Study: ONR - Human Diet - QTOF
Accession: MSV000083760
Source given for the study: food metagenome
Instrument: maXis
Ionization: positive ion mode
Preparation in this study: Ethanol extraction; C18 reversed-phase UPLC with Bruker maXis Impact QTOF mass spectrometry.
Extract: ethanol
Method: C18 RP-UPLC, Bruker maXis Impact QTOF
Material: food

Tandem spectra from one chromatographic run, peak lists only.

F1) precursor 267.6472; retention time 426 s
[86.0976]=122
[98.9833]=520
[104.1077]=652
[112.9924]=571
[118.9200]=211
[125.0003]=377
[136.9312]=525
[154.9422]=132
[162.9474]=688
[180.9584]=226
[184.0737]=1000
[192.9588]=185
[198.9685]=187
[210.9686]=210

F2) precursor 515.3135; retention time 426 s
[86.0958]=54
[104.1071]=387
[146.9819]=227
[184.0733]=44
[313.2747]=222
[314.2762]=41
[459.2491]=1000
[460.2512]=150

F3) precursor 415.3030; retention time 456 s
[95.0874]=51
[107.0873]=40
[133.0999]=30
[142.1575]=73
[155.0091]=112
[163.0173]=30
[280.2726]=35
[321.2081]=39
[322.2097]=30
[339.2137]=44
[372.3113]=79
[373.3235]=40
[415.3026]=1000

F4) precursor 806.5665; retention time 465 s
[86.0955]=97
[146.9823]=668
[184.0742]=426
[185.0750]=82
[339.2168]=70
[467.2501]=57
[601.5202]=231
[602.5242]=93
[623.4995]=712
[624.5042]=290
[625.5128]=68
[747.4935]=539
[748.4913]=272
[806.5648]=1000

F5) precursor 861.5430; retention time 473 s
[81.0691]=64
[95.0836]=63
[263.2367]=75
[283.0192]=526
[284.0237]=72
[339.2875]=57
[576.5134]=66
[601.5209]=1000
[602.5237]=480
[603.5270]=121
[806.5641]=238
[807.5640]=58
[858.5158]=117
[859.5258]=72

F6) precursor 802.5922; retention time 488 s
[146.9815]=323
[184.0736]=1000
[185.0789]=48
[601.5184]=137
[602.5228]=48
[623.5010]=338
[624.5007]=137
[747.4954]=314
[748.4980]=91
[784.5832]=94
[785.5817]=54
[800.5774]=73

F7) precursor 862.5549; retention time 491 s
[95.0857]=45
[146.9814]=113
[184.0727]=48
[265.2543]=46
[283.0172]=158
[339.2932]=48
[601.5187]=1000
[602.5237]=307
[603.5239]=99
[623.5004]=62
[747.4941]=122
[806.5657]=278
[807.5670]=119
[859.5223]=44

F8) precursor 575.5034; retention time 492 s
[95.0844]=540
[151.1489]=540
[337.2118]=638
[502.3289]=552
[504.3364]=1000
[575.5001]=969

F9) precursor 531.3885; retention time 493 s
[219.1782]=42
[337.2020]=52
[531.3866]=1000

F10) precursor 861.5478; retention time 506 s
[135.1168]=48
[146.9821]=67
[263.2364]=74
[265.2552]=86
[283.0187]=488
[284.0213]=105
[601.5186]=1000
[602.5234]=514
[603.5247]=134
[623.5006]=152
[747.4992]=150
[806.5682]=306
[807.5677]=122
[858.5176]=88

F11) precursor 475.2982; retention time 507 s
[251.0459]=1000
[252.0483]=123
[307.1080]=730
[308.1122]=208
[363.1706]=614
[364.1785]=118
[365.1841]=41

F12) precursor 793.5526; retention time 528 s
[146.9818]=169
[184.0726]=1000
[185.0773]=107
[196.0730]=313
[542.4918]=256
[543.4938]=80
[623.4924]=79
[651.5325]=75
[666.4723]=251
[667.4885]=88
[725.5583]=202
[726.5596]=194
[748.4982]=59
[793.5590]=130

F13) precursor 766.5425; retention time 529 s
[146.9826]=255
[184.0726]=900
[195.0019]=217
[196.0736]=197
[339.2892]=282
[542.4915]=268
[603.5311]=131
[623.5062]=233
[625.5161]=1000
[626.5221]=400
[666.4839]=194
[725.5584]=204
[726.5676]=165
[766.5354]=149

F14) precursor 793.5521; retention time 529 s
[146.9817]=199
[184.0735]=1000
[185.0750]=49
[196.0743]=331
[542.4960]=86
[543.5044]=85
[623.5048]=86
[666.4810]=206
[667.4926]=56
[725.5547]=214
[726.5546]=127
[747.4888]=142
[781.5468]=69
[784.5848]=76

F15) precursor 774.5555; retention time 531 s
[146.9813]=109
[184.0727]=1000
[195.0026]=45
[196.0734]=60
[385.2730]=125
[599.5030]=57
[603.5362]=88
[628.5120]=50
[721.4839]=46
[774.5474]=42

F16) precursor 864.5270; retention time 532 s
[146.9812]=209
[184.0734]=97
[265.2524]=83
[561.5272]=121
[601.5193]=1000
[602.5228]=613
[603.5278]=162
[623.5063]=199
[624.5026]=107
[747.4920]=237
[748.4932]=107
[806.5624]=724
[807.5692]=251
[864.5335]=82

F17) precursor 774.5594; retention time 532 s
[146.9813]=102
[184.0736]=1000
[185.0738]=46
[385.2732]=109
[521.2595]=43
[597.4799]=48
[599.5037]=52
[603.5385]=106
[604.5393]=73
[774.5627]=47

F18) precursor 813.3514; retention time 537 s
[146.9815]=48
[150.9991]=111
[184.0734]=1000
[185.0758]=48
[257.0251]=52
[437.2905]=50
[459.2736]=85
[477.2801]=114
[502.3297]=43
[519.2938]=77
[579.3170]=124
[626.5055]=49
[750.5007]=52
[813.3448]=140

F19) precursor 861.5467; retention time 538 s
[146.9823]=259
[265.2520]=145
[283.0186]=935
[284.0234]=83
[577.5209]=77
[601.5180]=1000
[602.5229]=422
[603.5283]=171
[623.5043]=213
[747.4946]=204
[806.5690]=473
[807.5707]=287
[858.5182]=160
[859.5306]=138

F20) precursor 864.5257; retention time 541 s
[121.1003]=85
[146.9817]=199
[184.0721]=171
[283.0189]=96
[561.5181]=175
[601.5179]=1000
[602.5211]=477
[603.5289]=211
[623.5060]=113
[725.5567]=97
[747.4884]=218
[748.5029]=114
[806.5628]=909
[807.5682]=338

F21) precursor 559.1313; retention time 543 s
[184.0706]=29
[224.0650]=35
[225.0603]=39
[229.0397]=30
[268.9991]=28
[281.0506]=31
[283.0493]=58
[284.0416]=42
[357.0659]=93
[358.0708]=46
[559.1324]=1000

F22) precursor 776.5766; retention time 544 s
[146.9814]=173
[184.0733]=1000
[185.0775]=45
[385.2714]=71
[597.4852]=83
[721.4769]=53
[776.5812]=54

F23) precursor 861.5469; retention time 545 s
[146.9821]=109
[265.2521]=72
[283.0192]=1000
[284.0245]=88
[561.5234]=72
[577.5176]=114
[601.5199]=651
[602.5214]=334
[603.5311]=155
[623.4993]=85
[747.4913]=98
[806.5646]=320
[807.5693]=81
[859.5317]=165

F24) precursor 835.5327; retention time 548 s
[95.0864]=72
[146.9800]=45
[184.0734]=344
[239.2384]=94
[265.2551]=66
[313.2727]=78
[575.5048]=1000
[576.5064]=392
[577.5193]=811
[578.5226]=283
[579.5250]=88
[780.5475]=61

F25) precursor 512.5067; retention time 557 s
[228.2291]=49
[256.2634]=601
[257.2675]=80
[274.2767]=89
[283.2625]=1000
[284.2689]=153
[512.5029]=834

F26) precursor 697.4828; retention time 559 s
[86.0976]=45
[121.1009]=45
[123.1149]=75
[155.0142]=56
[161.1307]=67
[184.0731]=1000
[263.2340]=91
[337.2765]=93
[575.4992]=45
[597.4839]=108
[599.5018]=398
[600.5066]=201
[601.5135]=138
[602.5344]=54

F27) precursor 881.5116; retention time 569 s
[184.0736]=199
[277.9619]=73
[283.0179]=1000
[284.0192]=88
[286.9904]=623
[305.9799]=584
[577.5250]=147
[601.5175]=218
[602.5260]=87
[603.5309]=141
[625.5157]=120
[878.4688]=83
[879.4902]=167
[881.5135]=545

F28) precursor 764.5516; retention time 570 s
[184.0735]=1000
[185.0765]=134
[385.2740]=52
[625.5184]=105
[626.5222]=43
[761.5898]=42

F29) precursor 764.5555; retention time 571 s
[184.0734]=1000
[185.0768]=134
[625.5198]=100
[764.5461]=40

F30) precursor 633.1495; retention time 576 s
[223.0622]=61
[224.0663]=47
[225.0423]=20
[281.0527]=20
[283.0502]=25
[285.0128]=38
[300.0673]=20
[301.0624]=31
[355.0684]=75
[356.0700]=54
[357.0678]=111
[358.0672]=24
[371.1001]=26
[633.1505]=1000

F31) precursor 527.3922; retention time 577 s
[283.2655]=57
[525.2579]=42
[527.3911]=1000

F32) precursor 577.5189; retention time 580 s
[71.0871]=70
[81.0705]=80
[95.0860]=196
[96.0884]=76
[97.1009]=111
[107.0873]=118
[109.1007]=186
[121.1024]=78
[123.1171]=138
[135.1168]=93
[247.2430]=86
[265.2516]=57
[575.5013]=58
[577.5151]=1000

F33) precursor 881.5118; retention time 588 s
[275.0766]=44
[280.0718]=65
[283.0194]=655
[286.9904]=997
[287.9911]=65
[304.9991]=100
[305.9831]=157
[577.5164]=115
[601.5215]=59
[602.5262]=50
[603.5365]=109
[625.2688]=48
[625.5151]=58
[881.5137]=1000

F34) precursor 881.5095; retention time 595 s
[184.0723]=52
[265.2500]=42
[283.0194]=800
[286.9899]=927
[287.9945]=58
[304.9996]=104
[305.9836]=78
[577.5214]=69
[601.5349]=44
[603.5355]=162
[604.5522]=68
[625.5179]=79
[626.5198]=46
[881.5106]=1000

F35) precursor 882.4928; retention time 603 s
[283.0181]=336
[286.9914]=122
[303.9842]=64
[305.9808]=1000
[306.9807]=221
[307.9830]=51
[603.5296]=64
[882.4938]=397

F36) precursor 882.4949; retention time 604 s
[104.1062]=44
[184.0711]=41
[283.0186]=321
[286.9904]=110
[303.9863]=61
[305.9813]=1000
[306.9824]=172
[307.9792]=69
[577.5137]=47
[603.5333]=55
[882.4958]=441

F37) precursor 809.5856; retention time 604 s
[86.0974]=70
[146.9820]=560
[184.0737]=1000
[603.5317]=154
[622.4877]=66
[623.4950]=93
[625.5179]=403
[626.5170]=141
[747.4858]=72
[749.5082]=311
[750.5106]=144
[806.5638]=132
[807.5602]=69
[809.5853]=272

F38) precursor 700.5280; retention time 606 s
[184.0733]=1000
[223.0636]=189
[267.0025]=78
[281.0508]=146
[299.0630]=105
[337.2737]=425
[338.2730]=118
[341.0175]=104
[355.0706]=381
[356.0710]=111
[359.0279]=113
[429.0872]=89
[599.5009]=141
[600.5068]=86

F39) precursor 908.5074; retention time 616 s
[303.9844]=49
[305.9813]=1000
[306.9825]=175
[307.9814]=83
[603.5439]=64
[605.5536]=48
[908.5078]=490

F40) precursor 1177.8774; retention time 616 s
[146.9821]=173
[184.0732]=1000
[625.5165]=86
[723.4945]=163
[749.5084]=96
[760.5843]=114
[761.5898]=77
[782.5685]=406
[783.5704]=211
[784.5711]=70
[786.5987]=225
[787.6046]=122
[808.5802]=471
[809.5840]=212

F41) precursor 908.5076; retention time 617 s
[286.9911]=51
[305.9802]=1000
[306.9856]=95
[605.5515]=46
[908.5139]=367

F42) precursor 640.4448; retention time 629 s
[264.2703]=76
[283.2638]=219
[284.2658]=59
[311.2937]=141
[312.2976]=34
[638.6024]=47
[640.4445]=1000

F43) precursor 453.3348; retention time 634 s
[166.1230]=62
[187.0368]=1000
[188.0393]=110
[189.0416]=56
[223.0911]=42
[453.3380]=151

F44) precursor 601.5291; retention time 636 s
[89.0611]=15
[111.1166]=19
[557.4979]=70
[599.3340]=19
[599.5020]=29
[601.5266]=1000

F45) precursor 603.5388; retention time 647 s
[264.2681]=52
[557.4930]=67
[601.5272]=1000
[603.5361]=166

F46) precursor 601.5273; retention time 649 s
[163.1461]=22
[557.5004]=37
[601.5287]=1000

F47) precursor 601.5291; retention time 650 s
[311.1495]=57
[599.4594]=55
[599.5080]=85
[601.5268]=1000

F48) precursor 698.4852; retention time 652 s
[81.0684]=64
[95.0857]=77
[263.2321]=72
[265.2519]=59
[339.2852]=61
[575.4858]=66
[577.5204]=92
[598.4941]=56
[599.5002]=190
[600.4996]=96
[601.5163]=95
[602.5226]=89
[603.5381]=209
[698.4851]=1000

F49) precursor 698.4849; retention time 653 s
[119.0865]=36
[123.1180]=44
[155.0111]=37
[184.0696]=40
[337.2749]=62
[597.4819]=52
[599.5087]=113
[600.5056]=49
[601.5176]=68
[602.5331]=35
[603.5336]=157
[604.5368]=37
[695.4553]=41
[698.4850]=1000

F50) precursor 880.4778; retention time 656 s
[184.0770]=42
[217.1041]=59
[283.0228]=108
[305.9811]=1000
[306.9836]=153
[307.9801]=60
[504.3498]=94
[603.5280]=75
[809.5814]=56
[880.4820]=247

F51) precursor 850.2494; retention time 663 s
[223.0646]=231
[267.0015]=122
[281.0512]=251
[285.0085]=172
[299.0611]=176
[300.0629]=108
[341.0175]=180
[355.0700]=1000
[356.0717]=373
[357.0672]=236
[359.0298]=160
[371.0994]=347
[372.1029]=150
[429.0915]=281

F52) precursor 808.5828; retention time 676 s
[146.9815]=1000
[184.0746]=708
[185.0780]=81
[467.2549]=127
[502.3176]=70
[504.3494]=120
[603.5344]=213
[604.5497]=165
[625.5200]=524
[626.5273]=267
[749.5097]=554
[750.5105]=199
[751.5131]=78
[808.5796]=751

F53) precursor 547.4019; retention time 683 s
[184.0722]=325
[193.0135]=584
[194.0132]=86
[197.0787]=80
[237.1105]=63
[298.3514]=248
[305.1396]=1000
[306.1397]=293
[323.1468]=120
[494.0102]=75
[544.3905]=124
[545.3987]=336
[545.4628]=91

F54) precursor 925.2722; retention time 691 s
[223.0643]=216
[281.0522]=203
[285.0093]=160
[299.0605]=189
[341.0191]=208
[355.0697]=1000
[356.0713]=401
[357.0674]=251
[359.0261]=251
[371.1018]=388
[372.1012]=108
[429.0865]=339
[430.0905]=124
[445.1198]=144

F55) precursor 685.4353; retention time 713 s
[685.4352]=1000

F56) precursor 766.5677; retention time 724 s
[101.0722]=130
[120.9645]=48
[164.0080]=214
[184.0730]=1000
[185.0785]=88
[195.0023]=163
[575.4979]=56
[603.5381]=118
[604.5433]=70
[625.5178]=146
[626.5205]=91
[723.4902]=85
[763.5190]=54
[766.5566]=150

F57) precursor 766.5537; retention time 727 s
[101.0703]=88
[164.0094]=243
[184.0731]=1000
[185.0781]=91
[195.0048]=242
[603.5328]=180
[625.5231]=90
[626.5266]=55
[724.4996]=58

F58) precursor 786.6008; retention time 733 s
[184.0733]=1000
[185.0780]=75
[187.0349]=73
[784.5914]=41
[786.5988]=105

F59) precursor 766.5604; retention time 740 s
[164.0083]=357
[184.0734]=1000
[185.0768]=117
[195.0032]=231
[195.0999]=54
[603.5318]=93
[625.5123]=140
[626.5083]=57
[627.5330]=56
[766.5527]=104

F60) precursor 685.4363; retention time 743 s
[195.0975]=36
[209.0766]=44
[355.0620]=36
[683.3069]=49
[683.5785]=39
[685.4370]=1000
